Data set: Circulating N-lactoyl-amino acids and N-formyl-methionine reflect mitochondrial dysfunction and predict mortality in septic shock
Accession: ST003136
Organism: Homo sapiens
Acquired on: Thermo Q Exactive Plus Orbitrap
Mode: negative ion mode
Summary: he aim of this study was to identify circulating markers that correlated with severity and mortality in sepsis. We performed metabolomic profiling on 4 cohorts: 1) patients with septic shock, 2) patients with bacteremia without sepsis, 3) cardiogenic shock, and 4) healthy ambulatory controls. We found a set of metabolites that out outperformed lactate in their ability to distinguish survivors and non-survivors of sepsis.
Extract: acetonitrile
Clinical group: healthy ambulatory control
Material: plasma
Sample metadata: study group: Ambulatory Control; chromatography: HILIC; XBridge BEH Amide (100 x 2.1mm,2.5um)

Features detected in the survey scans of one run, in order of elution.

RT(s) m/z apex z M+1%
187 92.928 2.5e5 - -
187 141.092 2.2e5 1 10
187 192.990 1.3e5 - -
187 74.962 8.5e4 - -
187 422.121 7.4e4 - -
187 245.129 6.0e4 - -
187 236.010 5.6e4 - -
187 104.026 3.4e4 - -
188 306.058 4.7e5 1 12
188 435.089 3.9e5 1 16
188 91.030 2.7e5 - -
188 248.979 7.0e4 - -
188 286.068 5.1e4 - -
188 114.936 4.2e4 - -
188 360.998 4.0e4 - -
188 152.939 3.0e4 - -
188 135.066 2.8e4 - -
189 108.902 2.8e5 - -
189 303.083 2.5e5 1 16
189 119.947 1.8e5 - -
189 407.280 1.3e5 1 33
189 322.988 1.0e5 - -
189 383.047 1.0e5 - -
189 324.986 9.8e4 - -
189 121.944 6.4e4 - -
189 195.087 3.9e4 - -
189 202.072 3.7e4 - -
190 288.922 7.3e5 - -
190 286.925 7.1e5 - -
190 186.056 5.4e5 1 9
190 210.842 4.1e5 - -
190 154.881 3.2e5 - -
190 195.811 3.0e5 - -
190 250.949 2.4e5 - -
190 142.066 2.3e5 - -
190 290.919 2.0e5 - -
190 281.106 1.7e5 - -
190 201.027 1.7e5 - -
190 252.946 1.6e5 - -
190 278.885 1.3e5 - -
190 166.860 1.1e5 - -
190 109.041 1.1e5 - -
190 168.857 1.1e5 - -
190 465.100 9.8e4 - -
190 224.819 8.5e4 - -
190 400.692 7.7e4 - -
190 340.737 6.8e4 - -
190 243.171 6.0e4 - -
190 339.051 5.3e4 - -
190 189.004 5.3e4 - -
190 502.633 3.5e4 - -
190 122.036 2.9e4 - -
192 108.902 5.7e5 - -
192 188.035 4.0e5 - -
192 208.845 3.5e5 - -
192 284.775 3.1e5 - -
192 212.839 2.6e5 - -
192 337.041 2.0e5 - -
192 286.772 1.9e5 - -
192 92.026 1.6e5 - -
192 272.795 1.5e5 - -
192 281.023 1.5e5 - -
192 443.075 1.5e5 - -
192 324.762 1.3e5 - -
192 200.056 1.3e5 - -
192 226.816 1.3e5 - -
192 269.151 1.1e5 - -
192 137.892 1.1e5 - -
192 465.249 1.1e5 - -
192 384.718 9.1e4 - -
192 158.021 8.3e4 - -
192 386.715 8.3e4 - -
192 115.015 8.3e4 - -
192 140.035 8.1e4 - -
192 136.028 7.7e4 - -
192 227.104 7.4e4 - -
192 581.241 6.5e4 1 48
192 372.971 5.9e4 - -
192 82.030 5.7e4 - -
192 283.103 5.6e4 - -
192 388.712 4.9e4 - -
192 458.651 4.7e4 - -
192 476.182 4.6e4 - -
192 346.118 4.3e4 - -
192 314.084 4.0e4 - -
192 298.751 3.9e4 - -
192 220.028 3.8e4 - -
192 211.098 3.6e4 - -
193 171.008 6.5e5 - -
193 268.801 6.4e5 - -
193 280.037 5.0e5 - -
193 270.798 4.4e5 - -
193 110.899 3.9e5 - -
193 98.967 3.9e5 - -
193 266.804 3.7e5 - -
193 99.009 3.3e5 - -
193 149.045 2.9e5 - -
193 484.283 2.6e5 1 29
193 315.042 2.6e5 - -
193 147.030 2.5e5 - -
193 293.997 2.4e5 - -
193 326.759 1.9e5 - -
193 328.757 1.8e5 - -
193 282.778 1.7e5 - -
193 281.020 1.6e5 - -
193 282.033 1.5e5 - -
193 264.018 1.4e5 - -
193 132.900 1.4e5 - -
193 194.906 1.4e5 - -
193 300.068 1.2e5 - -
193 342.734 1.2e5 - -
193 236.057 1.0e5 - -
193 433.236 9.9e4 - -
193 144.045 8.7e4 - -
193 216.025 8.5e4 - -
193 255.135 7.9e4 - -
193 152.035 7.8e4 - -
193 344.730 7.8e4 - -
193 159.845 7.7e4 - -
193 402.689 7.6e4 - -
193 330.754 7.1e4 - -
193 253.085 7.1e4 - -
193 295.993 7.0e4 - -
193 460.648 6.9e4 - -
193 142.015 6.7e4 - -
193 228.813 6.6e4 - -
193 112.896 6.5e4 - -
193 291.075 6.4e4 - -
193 244.059 6.3e4 - -
193 159.030 6.0e4 - -
193 277.096 5.9e4 - -
193 122.976 5.9e4 - -
193 280.937 5.7e4 - -
193 346.728 5.4e4 - -
193 300.749 5.2e4 - -
193 327.067 5.0e4 - -
193 356.140 4.9e4 - -
193 313.120 4.9e4 - -
193 70.261 4.9e4 - -
193 134.047 4.9e4 - -
193 245.139 4.6e4 - -
193 277.033 4.6e4 - -
193 469.141 4.5e4 - -
193 112.040 4.4e4 - -
193 130.996 4.2e4 - -
193 309.102 3.2e4 - -
193 328.062 3.0e4 - -
193 404.686 2.9e4 - -
194 136.892 7.5e5 - -
194 226.996 5.8e5 1 8
194 71.014 3.5e5 - -
194 110.025 2.6e5 - -
194 214.028 2.6e5 - -
194 383.013 1.8e5 - -
194 188.093 1.2e5 - -
194 271.041 1.1e5 - -
194 167.837 1.0e5 - -
194 170.997 9.2e4 - -
194 186.041 8.6e4 - -
194 200.986 8.5e4 - -
194 262.060 8.1e4 - -
194 273.057 7.0e4 - -
194 297.064 6.2e4 - -
194 219.024 5.1e4 - -
194 226.012 5.1e4 - -
194 132.030 5.0e4 - -
194 291.084 4.9e4 - -
194 110.036 4.6e4 - -
194 231.028 4.4e4 - -
194 175.098 4.4e4 - -
194 202.961 4.3e4 - -
194 175.025 3.7e4 - -
194 153.031 3.5e4 - -
194 201.077 3.0e4 - -
195 177.023 6.8e5 1 9
195 176.039 5.1e5 - -
195 220.971 4.5e5 - -
195 239.093 4.1e5 1 15
195 219.037 2.9e5 - -
195 443.257 2.9e5 1 30
195 135.895 2.8e5 - -
195 145.014 2.5e5 - -
195 134.061 2.1e5 - -
195 166.835 2.1e5 - -
195 371.105 1.9e5 - -
195 161.009 1.9e5 - -
195 257.078 1.7e5 - -
195 158.939 1.7e5 - -
195 182.032 1.5e5 - -
195 93.010 1.4e5 - -
195 261.088 1.4e5 - -
195 343.995 1.3e5 - -
195 329.152 1.1e5 - -
195 278.880 1.1e5 - -
195 301.051 9.3e4 - -
195 169.834 9.0e4 - -
195 398.104 8.8e4 - -
195 385.010 8.8e4 - -
195 444.674 8.1e4 - -
195 186.002 7.2e4 - -
195 215.033 7.2e4 - -
195 273.038 6.3e4 - -
195 83.014 6.0e4 - -
195 442.677 6.0e4 - -
195 373.101 6.0e4 - -
195 129.015 5.5e4 - -
195 331.150 5.2e4 - -
195 221.970 5.0e4 - -
195 400.102 4.9e4 - -
195 457.236 4.3e4 - -
195 303.048 4.3e4 - -
195 207.087 3.9e4 - -
195 305.035 3.4e4 - -
195 344.075 3.0e4 - -
196 162.842 6.2e5 - -
196 164.840 5.0e5 - -
196 210.932 3.9e5 - -
196 173.004 3.7e5 - -
196 276.978 3.3e5 - -
196 265.061 3.0e5 - -
196 190.054 3.0e5 - -
196 113.049 2.5e5 - -
196 267.109 2.3e5 - -
196 222.968 1.6e5 - -
196 275.036 1.5e5 - -
196 149.025 1.2e5 - -
196 217.027 1.2e5 - -
196 175.001 1.1e5 - -
196 193.062 1.0e5 - -
196 166.984 9.9e4 - -
196 292.071 9.7e4 - -
196 184.005 9.3e4 - -
196 161.842 9.1e4 - -
196 123.902 8.7e4 - -
196 342.078 8.3e4 - -
196 186.077 7.9e4 - -
196 302.065 7.9e4 - -
196 137.036 7.4e4 - -
196 134.897 7.4e4 - -
196 250.982 6.8e4 - -
196 241.030 6.4e4 - -
196 134.865 6.3e4 - -
196 442.142 5.5e4 - -
196 171.832 5.4e4 - -
196 251.004 5.3e4 - -
196 204.030 5.0e4 - -
196 258.992 5.0e4 - -
196 192.088 4.6e4 - -
196 199.007 4.5e4 - -
196 156.043 4.3e4 - -
196 172.098 4.1e4 - -
196 197.046 4.1e4 - -
196 265.070 4.1e4 - -
196 122.033 3.8e4 - -
196 267.135 3.7e4 - -
196 151.022 3.7e4 - -
196 158.871 3.7e4 - -
196 323.046 3.6e4 - -
196 252.979 3.6e4 - -
196 269.176 3.4e4 - -
196 434.240 3.3e4 - -
196 102.010 3.3e4 - -
196 257.176 3.3e4 - -
196 249.088 3.2e4 - -
196 246.044 3.2e4 - -
196 217.016 3.2e4 - -
196 281.175 3.0e4 - -
196 215.092 2.6e4 - -
198 181.000 7.0e5 1 5
198 82.954 1.9e5 - -
198 209.934 1.0e5 - -
198 168.832 8.7e4 - -
198 243.027 6.3e4 - -
198 220.061 6.0e4 - -
198 199.001 5.7e4 - -
198 347.037 4.5e4 - -
198 221.053 4.1e4 - -
198 211.931 3.7e4 - -
198 303.068 3.4e4 - -
199 312.908 3.0e5 1 27
199 200.034 2.0e5 - -
199 209.033 1.6e5 - -
199 173.057 1.2e5 - -
199 278.975 1.1e5 - -
199 277.089 9.5e4 - -
199 163.040 7.3e4 - -
199 202.032 7.1e4 - -
199 211.030 4.6e4 - -
199 163.025 3.4e4 - -
200 164.058 7.1e5 1 7
200 330.919 6.8e5 1 25
200 90.010 6.5e4 - -
200 434.893 3.9e4 - -
200 136.863 3.8e4 - -
200 211.049 3.7e4 - -
200 122.036 2.9e4 - -
201 258.921 3.0e5 - -
201 257.925 6.3e4 - -
201 236.928 5.8e4 - -
201 259.921 5.6e4 - -
201 336.899 4.0e4 - -
201 367.055 3.3e4 - -
201 213.078 2.6e4 - -
202 276.932 1.5e5 - -
202 310.116 4.2e4 - -
202 275.935 3.5e4 - -
204 82.954 3.2e5 - -
204 84.951 1.2e5 - -
204 346.092 5.1e4 - -
204 260.918 3.2e4 - -
205 245.078 1.8e5 - -
205 253.019 8.4e4 - -
205 134.074 7.3e4 - -
205 187.019 6.8e4 - -
205 77.016 4.2e4 - -
205 385.028 3.6e4 - -
205 136.071 2.8e4 - -
205 296.145 2.6e4 - -
206 185.022 1.9e5 - -
206 158.119 1.1e5 - -
206 330.125 9.9e4 - -
206 294.148 7.1e4 - -
206 332.122 6.5e4 - -
206 178.064 5.2e4 - -
207 114.031 1.1e5 - -
207 193.013 7.9e4 - -
207 162.042 5.7e4 - -
207 195.010 2.8e4 - -
209 305.055 1.7e5 1 12
209 293.055 7.5e4 - -
209 97.005 6.3e4 - -
209 232.925 5.3e4 - -
209 99.926 5.3e4 - -
210 257.078 5.6e4 - -
210 295.052 2.7e4 - -
212 619.289 5.0e5 1 30
212 621.305 1.1e5 - -
212 599.321 7.2e4 - -
212 217.012 5.9e4 - -
212 838.006 5.6e4 - -
212 498.325 3.1e4 - -
214 597.305 2.4e5 1 32
214 215.015 1.6e5 - -
214 199.954 1.5e5 - -
214 200.951 8.3e4 - -
214 332.077 4.0e4 - -
215 595.289 5.3e5 1 27
215 211.002 2.2e5 - -
215 212.999 7.3e4 - -
215 156.103 4.4e4 - -
215 945.509 2.5e4 1 63
216 204.030 5.1e4 - -
216 269.176 2.7e4 - -
217 77.016 2.7e5 - -
217 262.620 1.0e5 - -
217 569.273 6.7e4 - -
217 138.988 6.4e4 - -
217 243.135 6.2e4 - -
217 282.252 3.3e4 - -
217 301.932 3.3e4 - -
217 94.991 2.6e4 - -
219 263.628 4.4e5 2 28
219 528.264 2.8e5 1 37
219 217.062 1.5e5 - -
219 280.993 6.4e4 - -
219 316.970 4.9e4 - -
219 318.968 4.9e4 - -
219 350.088 4.3e4 - -
219 500.322 4.0e4 - -
219 241.217 3.4e4 - -
219 258.975 3.3e4 - -
219 120.977 3.0e4 - -
219 409.986 3.0e4 - -
219 199.970 2.8e4 - -
219 220.938 2.6e4 - -
220 229.156 1.0e5 - -
220 242.961 9.6e4 - -
220 108.920 7.7e4 - -
220 282.991 7.5e4 - -
220 302.928 6.5e4 - -
220 329.483 5.5e4 - -
220 167.035 5.0e4 - -
220 694.667 4.8e4 - -
220 611.380 4.1e4 - -
220 498.990 3.8e4 - -
220 252.088 3.5e4 - -
220 218.941 3.3e4 - -
220 134.013 3.1e4 - -
221 164.836 7.6e5 - -
221 299.080 5.3e5 - -
221 140.976 5.2e5 1 13
221 87.973 3.8e5 - -
221 89.970 2.8e5 - -
221 195.976 2.5e5 - -
221 201.802 2.3e5 - -
221 193.979 1.9e5 - -
221 158.847 1.7e5 - -
221 301.078 1.6e5 - -
221 264.101 1.4e5 - -
221 132.868 1.3e5 - -
